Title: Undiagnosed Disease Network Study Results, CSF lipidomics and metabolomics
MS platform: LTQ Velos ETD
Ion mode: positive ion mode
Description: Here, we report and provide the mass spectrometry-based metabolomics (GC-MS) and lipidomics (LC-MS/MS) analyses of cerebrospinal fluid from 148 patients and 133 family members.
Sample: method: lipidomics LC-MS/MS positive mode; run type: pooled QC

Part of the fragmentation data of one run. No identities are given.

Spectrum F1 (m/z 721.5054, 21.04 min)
| peak_mz | int |
| ---: | ---: |
| 184.238 | 17 |
| 185.224 | 60 |
| 284.268 | 36 |
| 295.344 | 29 |
| 301.370 | 31 |
| 307.014 | 35 |
| 441.297 | 38 |
| 483.474 | 53 |
| 510.609 | 19 |
| 520.489 | 53 |
| 573.288 | 36 |
| 593.504 | 26 |
| 600.804 | 38 |
| 610.703 | 46 |
| 623.524 | 34 |
| 636.413 | 71 |
| 653.574 | 34 |
| 656.066 | 19 |
| 657.642 | 20 |
| 661.439 | 69 |
| 663.625 | 100 |
| 665.371 | 23 |
| 683.464 | 71 |
| 685.758 | 99 |
| 691.196 | 22 |
| 702.371 | 57 |
| 703.781 | 17 |
| 704.592 | 62 |

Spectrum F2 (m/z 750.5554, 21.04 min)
| peak_mz | int |
| ---: | ---: |
| 184.073 | 100 |
| 185.077 | 25 |
| 186.078 | 11 |

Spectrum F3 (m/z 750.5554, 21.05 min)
| peak_mz | int |
| ---: | ---: |
| 184.065 | 100 |
| 185.066 | 17 |
| 186.048 | 4 |
| 625.636 | 5 |
| 626.641 | 4 |
| 663.513 | 13 |
| 664.632 | 5 |
| 691.635 | 3 |
| 732.532 | 4 |

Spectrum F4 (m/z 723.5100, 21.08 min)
| peak_mz | int |
| ---: | ---: |
| 599.424 | 12 |
| 607.855 | 8 |
| 608.603 | 3 |
| 663.445 | 54 |
| 664.531 | 100 |
| 665.274 | 3 |
| 699.995 | 3 |
| 705.454 | 21 |
| 706.529 | 20 |

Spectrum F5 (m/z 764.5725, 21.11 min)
| peak_mz | int |
| ---: | ---: |
| 102.127 | 100 |
| 184.073 | 4 |

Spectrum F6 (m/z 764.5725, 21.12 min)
| peak_mz | int |
| ---: | ---: |
| 184.161 | 47 |
| 186.152 | 11 |
| 202.091 | 14 |
| 234.059 | 8 |
| 235.155 | 10 |
| 283.158 | 11 |
| 410.180 | 12 |
| 433.806 | 10 |
| 482.259 | 11 |
| 500.519 | 31 |
| 521.392 | 9 |
| 553.546 | 19 |
| 584.951 | 9 |
| 648.904 | 20 |
| 663.387 | 100 |
| 665.352 | 22 |
| 704.534 | 19 |
| 705.438 | 14 |
| 706.518 | 36 |
| 728.362 | 23 |
| 729.428 | 31 |
| 733.404 | 13 |
| 734.453 | 11 |
| 737.728 | 15 |
| 745.301 | 9 |
| 746.416 | 94 |
| 747.416 | 71 |
| 748.504 | 33 |

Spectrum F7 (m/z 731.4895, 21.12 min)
| peak_mz | int |
| ---: | ---: |
| 184.073 | 83 |
| 495.267 | 62 |
| 496.242 | 3 |
| 551.328 | 100 |
| 607.391 | 71 |
| 663.455 | 13 |
| 731.496 | 52 |

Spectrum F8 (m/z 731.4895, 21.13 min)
| peak_mz | int |
| ---: | ---: |
| 183.980 | 5 |
| 607.321 | 4 |
| 663.406 | 100 |
| 713.622 | 3 |

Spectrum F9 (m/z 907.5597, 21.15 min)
| peak_mz | int |
| ---: | ---: |
| 181.026 | 8 |
| 313.120 | 16 |
| 369.183 | 26 |
| 419.256 | 18 |
| 551.351 | 3 |
| 557.207 | 25 |
| 607.413 | 100 |
| 608.417 | 16 |
| 613.269 | 53 |
| 614.273 | 7 |
| 669.332 | 31 |
| 670.337 | 5 |

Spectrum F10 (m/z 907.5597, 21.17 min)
| peak_mz | int |
| ---: | ---: |
| 607.410 | 100 |
| 613.271 | 9 |
| 669.324 | 24 |
| 851.478 | 25 |

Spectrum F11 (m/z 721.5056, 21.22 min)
| peak_mz | int |
| ---: | ---: |
| 184.071 | 100 |
| 185.101 | 26 |
| 186.050 | 4 |
| 255.253 | 20 |
| 303.103 | 5 |
| 607.592 | 5 |
| 651.958 | 3 |
| 703.684 | 6 |
| 714.892 | 7 |

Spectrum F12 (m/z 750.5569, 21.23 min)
| peak_mz | int |
| ---: | ---: |
| 184.070 | 100 |
| 185.023 | 22 |
| 186.115 | 18 |
| 449.327 | 18 |
| 450.411 | 19 |
| 466.394 | 16 |
| 483.549 | 13 |
| 493.469 | 19 |
| 495.324 | 14 |
| 548.417 | 14 |
| 609.531 | 50 |
| 626.763 | 27 |
| 631.011 | 12 |
| 663.559 | 27 |
| 688.683 | 13 |
| 690.548 | 43 |
| 691.565 | 98 |
| 692.635 | 86 |
| 707.406 | 37 |
| 713.683 | 16 |
| 714.519 | 24 |
| 715.559 | 35 |
| 718.762 | 31 |
| 731.825 | 35 |
| 732.670 | 64 |
| 733.563 | 30 |
| 743.092 | 18 |
| 745.228 | 35 |

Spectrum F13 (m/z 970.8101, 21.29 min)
| peak_mz | int |
| ---: | ---: |
| 182.033 | 4 |
| 314.127 | 9 |
| 369.183 | 10 |
| 370.189 | 12 |
| 482.507 | 14 |
| 558.213 | 19 |
| 559.217 | 4 |
| 614.276 | 46 |
| 614.596 | 3 |
| 615.280 | 13 |
| 669.656 | 4 |
| 670.341 | 29 |
| 670.664 | 100 |
| 671.342 | 9 |
| 671.667 | 25 |

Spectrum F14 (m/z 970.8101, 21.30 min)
| peak_mz | int |
| ---: | ---: |
| 614.334 | 10 |
| 670.056 | 31 |
| 670.694 | 100 |
| 913.852 | 4 |
| 914.790 | 26 |

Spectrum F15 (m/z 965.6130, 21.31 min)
| peak_mz | int |
| ---: | ---: |
| 126.869 | 4 |
| 146.983 | 5 |
| 177.068 | 3 |
| 313.117 | 7 |
| 369.184 | 10 |
| 383.429 | 3 |
| 419.258 | 8 |
| 551.350 | 3 |
| 557.203 | 15 |
| 579.381 | 8 |
| 607.412 | 100 |
| 613.268 | 44 |
| 643.100 | 7 |
| 669.330 | 45 |
| 718.968 | 3 |
| 851.491 | 7 |
| 907.571 | 6 |
| 965.620 | 23 |

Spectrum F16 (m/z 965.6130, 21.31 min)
| peak_mz | int |
| ---: | ---: |
| 579.391 | 4 |
| 907.536 | 100 |

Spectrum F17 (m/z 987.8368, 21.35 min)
| peak_mz | int |
| ---: | ---: |
| 687.682 | 6 |
| 927.723 | 3 |
| 929.510 | 5 |
| 930.472 | 4 |
| 952.624 | 3 |
| 970.732 | 100 |

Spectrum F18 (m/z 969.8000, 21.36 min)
| peak_mz | int |
| ---: | ---: |
| 182.032 | 4 |
| 314.126 | 7 |
| 369.183 | 11 |
| 370.189 | 10 |
| 481.500 | 11 |
| 558.212 | 18 |
| 613.594 | 3 |
| 614.275 | 47 |
| 668.650 | 11 |
| 669.657 | 100 |
| 670.338 | 29 |

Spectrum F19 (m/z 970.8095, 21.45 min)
| peak_mz | int |
| ---: | ---: |
| 182.032 | 5 |
| 313.120 | 4 |
| 314.126 | 11 |
| 369.183 | 12 |
| 370.189 | 16 |
| 371.193 | 4 |
| 482.507 | 15 |
| 483.511 | 6 |
| 558.213 | 19 |
| 559.217 | 10 |
| 614.275 | 48 |
| 614.597 | 3 |
| 615.280 | 30 |
| 669.655 | 6 |
| 670.341 | 28 |
| 670.663 | 100 |
| 671.343 | 22 |
| 671.667 | 78 |

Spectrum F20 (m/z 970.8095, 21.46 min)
| peak_mz | int |
| ---: | ---: |
| 614.295 | 7 |
| 615.314 | 4 |
| 670.618 | 100 |
| 671.555 | 53 |
| 914.821 | 17 |
| 915.763 | 12 |

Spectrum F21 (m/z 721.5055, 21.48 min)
| peak_mz | int |
| ---: | ---: |
| 184.012 | 100 |
| 185.115 | 9 |
| 574.619 | 3 |
| 636.637 | 7 |
| 661.295 | 7 |
| 663.288 | 9 |
| 685.368 | 18 |
| 703.558 | 10 |
| 704.580 | 6 |

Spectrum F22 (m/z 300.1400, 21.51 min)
| peak_mz | int |
| ---: | ---: |
| 127.131 | 9 |
| 137.162 | 4 |
| 170.176 | 13 |
| 180.125 | 6 |
| 185.170 | 9 |
| 211.173 | 8 |
| 226.165 | 9 |
| 232.187 | 4 |
| 240.053 | 8 |
| 242.246 | 5 |
| 243.107 | 14 |
| 245.109 | 7 |
| 254.295 | 9 |
| 256.090 | 7 |
| 258.978 | 8 |
| 281.284 | 4 |
| 282.307 | 72 |
| 283.285 | 100 |
| 290.734 | 22 |

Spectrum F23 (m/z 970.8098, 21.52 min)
| peak_mz | int |
| ---: | ---: |
| 182.032 | 4 |
| 314.126 | 9 |
| 369.182 | 10 |
| 370.189 | 11 |
| 482.506 | 11 |
| 558.212 | 19 |
| 614.275 | 48 |
| 615.280 | 5 |
| 669.657 | 18 |
| 670.340 | 29 |
| 670.663 | 100 |
| 671.339 | 3 |

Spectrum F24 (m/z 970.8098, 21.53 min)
| peak_mz | int |
| ---: | ---: |
| 614.351 | 7 |
| 669.809 | 20 |
| 670.680 | 100 |
| 671.342 | 4 |
| 913.908 | 4 |
| 914.811 | 21 |

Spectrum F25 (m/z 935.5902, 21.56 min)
| peak_mz | int |
| ---: | ---: |
| 181.026 | 9 |
| 313.120 | 17 |
| 369.183 | 26 |
| 447.287 | 17 |
| 557.207 | 25 |
| 579.382 | 3 |
| 613.269 | 52 |
| 635.444 | 100 |
| 636.449 | 6 |
| 669.332 | 27 |

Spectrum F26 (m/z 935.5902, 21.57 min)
| peak_mz | int |
| ---: | ---: |
| 613.268 | 8 |
| 635.460 | 100 |
| 669.353 | 24 |
| 879.525 | 25 |

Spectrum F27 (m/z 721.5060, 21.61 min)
| peak_mz | int |
| ---: | ---: |
| 121.087 | 8 |
| 184.073 | 100 |
| 199.941 | 7 |
| 250.845 | 8 |
| 276.015 | 7 |
| 350.832 | 7 |
| 667.488 | 22 |
| 674.383 | 7 |
| 677.507 | 9 |

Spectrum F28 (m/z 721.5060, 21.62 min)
| peak_mz | int |
| ---: | ---: |
| 184.102 | 46 |
| 254.126 | 25 |
| 272.248 | 11 |
| 439.158 | 9 |
| 449.312 | 10 |
| 464.260 | 15 |
| 469.325 | 18 |
| 511.262 | 18 |
| 564.370 | 12 |
| 603.166 | 27 |
| 636.143 | 51 |
| 636.872 | 10 |
| 645.538 | 12 |
| 653.400 | 10 |
| 658.463 | 13 |
| 659.739 | 9 |
| 661.399 | 66 |
| 662.515 | 17 |
| 663.446 | 75 |
| 664.280 | 10 |
| 665.384 | 12 |
| 677.372 | 9 |
| 684.642 | 23 |
| 685.407 | 78 |
| 702.815 | 37 |
| 703.519 | 100 |
| 704.435 | 40 |
| 712.260 | 25 |

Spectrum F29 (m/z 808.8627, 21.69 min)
| peak_mz | int |
| ---: | ---: |
| 450.265 | 41 |
| 451.301 | 4 |
| 539.677 | 6 |
| 540.545 | 100 |
| 628.571 | 4 |
| 748.438 | 4 |
| 749.507 | 12 |
| 750.566 | 8 |
| 790.599 | 9 |
| 791.599 | 5 |

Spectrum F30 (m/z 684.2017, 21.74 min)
| peak_mz | int |
| ---: | ---: |
| 147.066 | 13 |
| 149.045 | 18 |
| 207.032 | 13 |
| 221.084 | 40 |
| 223.064 | 5 |
| 225.043 | 17 |
| 239.095 | 7 |
| 266.999 | 11 |
| 281.051 | 18 |
| 285.010 | 10 |
| 299.062 | 6 |
| 341.018 | 100 |
| 355.070 | 52 |
| 359.029 | 43 |
| 400.985 | 15 |
| 429.089 | 32 |
| 475.003 | 6 |
